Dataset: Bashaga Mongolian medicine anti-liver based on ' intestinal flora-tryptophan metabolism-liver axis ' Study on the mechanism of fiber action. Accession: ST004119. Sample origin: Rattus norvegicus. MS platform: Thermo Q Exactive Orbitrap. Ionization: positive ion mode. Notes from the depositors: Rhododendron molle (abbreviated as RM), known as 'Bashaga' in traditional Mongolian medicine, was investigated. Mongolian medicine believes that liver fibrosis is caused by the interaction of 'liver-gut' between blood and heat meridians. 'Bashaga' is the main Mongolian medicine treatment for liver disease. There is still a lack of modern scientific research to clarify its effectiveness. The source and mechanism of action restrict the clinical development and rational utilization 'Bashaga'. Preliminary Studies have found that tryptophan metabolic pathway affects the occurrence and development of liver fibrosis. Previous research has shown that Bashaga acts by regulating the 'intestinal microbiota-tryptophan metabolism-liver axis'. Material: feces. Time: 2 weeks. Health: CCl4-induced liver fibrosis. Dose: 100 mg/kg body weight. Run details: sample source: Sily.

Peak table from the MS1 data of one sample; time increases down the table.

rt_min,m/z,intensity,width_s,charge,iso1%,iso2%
8.18,313.273,1.3e6,24,-,-,-
8.18,543.291,7.1e5,20,1,31,-
8.18,393.261,6.8e5,24,-,-,-
8.18,447.347,5.9e5,24,-,-,-
8.18,481.329,4.6e5,28,1,26,-
8.18,333.203,4.6e5,9,-,-,-
8.18,316.284,3.7e5,9,-,-,-
8.18,565.273,2.8e5,22,-,-,-
8.18,233.153,2.2e5,35,-,-,-
8.18,479.346,1.8e5,39,2,63,-
8.18,373.237,1.8e5,13,-,-,-
8.22,355.263,1.9e6,13,1,27,-
8.25,554.420,1.9e6,13,1,37,-
8.25,144.066,1.6e6,13,-,-,-
8.25,373.273,6.4e5,31,1,31,-
8.25,501.303,6.0e5,11,-,-,-
8.25,337.273,5.7e5,11,-,-,-
8.25,305.247,3.4e5,20,-,-,-
8.25,345.278,2.8e5,11,-,-,-
8.25,321.242,2.7e5,20,-,-,-
8.29,441.336,2.3e6,13,-,-,-
8.29,271.227,2.2e6,9,-,-,-
8.29,385.346,9.5e5,13,1,33,-
8.29,441.372,8.1e5,11,-,-,-
8.29,312.362,7.0e5,15,1,23,-
8.29,225.221,6.6e5,9,-,-,-
8.29,253.216,4.7e5,11,-,-,-
8.29,235.205,3.9e5,9,-,-,-
8.29,424.329,3.6e5,33,-,-,-
8.29,424.365,3.6e5,13,-,-,-
8.29,347.258,3.4e5,11,-,-,-
8.29,473.308,3.3e5,11,-,-,-
8.29,315.230,3.1e5,13,-,-,-
8.29,702.462,2.5e5,31,-,-,-
8.29,183.174,2.1e5,11,-,-,-
8.29,219.138,2.0e5,15,-,-,-
8.29,211.112,1.9e5,13,-,-,-
8.33,365.268,2.2e6,9,1,27,-
8.33,299.258,2.0e6,22,1,18,23
8.33,189.164,1.9e6,11,1,15,-
8.33,233.190,1.9e6,9,-,-,-
8.33,391.336,1.5e6,7,-,-,-
8.33,221.190,1.4e6,9,-,-,-
8.33,245.190,1.4e6,7,-,-,-
8.33,203.179,1.3e6,11,-,-,-
8.33,187.148,1.3e6,11,-,-,-
8.33,215.179,1.3e6,11,-,-,-
8.33,207.174,1.0e6,11,-,-,-
8.33,259.205,9.0e5,11,-,-,-
8.33,405.300,8.8e5,13,-,-,-
8.33,133.101,8.5e5,11,-,-,-
8.33,255.232,7.5e5,9,-,-,-
8.33,237.221,7.5e5,11,-,-,-
8.33,397.310,7.3e5,11,1,32,-
8.33,229.195,7.2e5,11,-,-,-
8.33,173.133,7.1e5,11,-,-,-
8.33,411.326,6.9e5,17,1,30,-
8.33,313.252,6.8e5,9,-,-,-
8.33,247.206,6.7e5,7,-,-,-
8.33,450.358,6.3e5,9,-,-,-
8.33,147.117,6.0e5,13,-,-,-
8.33,163.148,5.2e5,24,-,-,-
8.33,515.334,5.2e5,9,-,-,-
8.33,217.195,5.2e5,13,-,-,-
8.33,327.268,4.7e5,13,-,-,-
8.33,433.331,4.6e5,11,-,-,-
8.33,544.337,4.6e5,9,-,-,-
8.33,200.228,4.6e5,46,-,-,-
8.33,469.293,4.3e5,20,-,-,-
8.33,485.361,4.0e5,11,-,-,-
8.33,273.221,3.9e5,11,-,-,-
8.33,469.311,3.7e5,20,-,-,-
8.33,475.341,2.5e5,22,-,-,-
8.33,333.240,2.4e5,15,-,-,-
8.33,195.175,2.4e5,9,-,-,-
8.33,105.070,2.3e5,11,-,-,-
8.33,435.325,2.3e5,17,-,-,-
8.33,677.459,2.1e5,26,-,-,-
8.33,309.258,2.1e5,26,-,-,-
8.33,505.351,2.0e5,17,-,-,-
8.33,786.447,2.0e5,37,-,-,-
8.33,287.237,1.9e5,24,-,-,-
8.33,166.991,1.9e5,111,-,-,-
8.33,381.351,1.9e5,55,-,-,-
8.33,453.298,1.7e5,24,-,-,-
8.36,193.159,2.2e6,11,-,-,-
8.36,407.331,2.1e6,11,1,37,-
8.36,359.294,2.0e6,9,-,-,-
8.36,177.164,2.0e6,11,1,14,-
8.36,337.237,1.7e6,7,-,-,-
8.36,175.148,1.7e6,11,-,-,-
8.36,204.138,1.6e6,9,-,-,-
8.36,219.174,1.4e6,11,-,-,-
8.36,487.340,1.3e6,9,-,-,-
8.36,221.153,1.3e6,9,-,-,-
8.36,231.174,1.1e6,9,-,-,-
8.36,201.164,1.1e6,11,-,-,-
8.36,466.368,1.1e6,7,-,-,-
8.36,161.132,8.4e5,13,-,-,-
8.36,159.117,8.0e5,11,-,-,-
